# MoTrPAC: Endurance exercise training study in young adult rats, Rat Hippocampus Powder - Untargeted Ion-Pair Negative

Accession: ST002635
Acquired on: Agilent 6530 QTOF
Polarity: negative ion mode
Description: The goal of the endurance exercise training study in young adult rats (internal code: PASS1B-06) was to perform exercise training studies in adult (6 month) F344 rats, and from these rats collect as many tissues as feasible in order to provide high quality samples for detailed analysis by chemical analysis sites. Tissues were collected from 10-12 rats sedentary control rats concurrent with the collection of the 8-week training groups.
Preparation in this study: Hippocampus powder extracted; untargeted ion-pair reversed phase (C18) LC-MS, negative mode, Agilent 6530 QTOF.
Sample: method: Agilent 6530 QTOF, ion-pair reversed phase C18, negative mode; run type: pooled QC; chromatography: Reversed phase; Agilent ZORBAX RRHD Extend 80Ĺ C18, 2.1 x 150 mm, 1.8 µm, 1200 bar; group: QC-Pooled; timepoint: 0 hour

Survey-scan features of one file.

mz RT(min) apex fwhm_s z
1040.039 6.86 1.1e3 51 -
635.141 6.88 3.2e3 6 1
180.842 6.88 1.5e3 7 -
338.031 6.88 1.5e3 5 -
426.037 6.88 1.2e3 7 -
462.034 6.88 1.2e3 10 -
473.102 6.90 3.9e3 5 -
328.059 6.90 2.6e3 7 -
366.027 6.90 2.5e3 9 -
695.091 6.90 2.5e3 7 -
1087.022 6.90 1.9e3 9 -
673.109 6.90 1.5e3 6 -
612.065 6.90 1.3e3 5 -
324.087 6.91 3.4e3 10 -
440.052 6.91 2.7e3 10 -
388.009 6.91 2.1e3 8 -
532.225 6.91 1.5e3 9 -
423.029 6.91 1.0e3 12 -
633.976 6.91 9.8e2 12 -
607.135 6.91 9.8e2 7 -
550.947 6.93 1.8e3 10 -
733.061 6.93 1.7e3 5 -
755.045 6.93 1.4e3 8 1
924.872 6.93 1.2e3 7 -
678.905 6.93 1.0e3 11 -
448.113 6.95 2.6e3 8 -
416.973 6.95 2.3e3 7 -
304.981 6.95 2.2e3 12 -
656.925 6.95 2.0e3 7 -
502.884 6.95 1.7e3 6 -
252.019 6.95 1.5e3 6 -
544.933 6.95 1.5e3 7 -
686.019 6.95 1.4e3 7 -
850.836 6.95 1.2e3 10 -
679.996 6.95 1.1e3 7 -
568.009 6.95 1.0e3 8 -
618.884 6.96 3.6e3 10 -
730.877 6.96 3.3e3 9 -
372.919 6.96 1.7e3 8 -
636.857 6.96 1.7e3 9 -
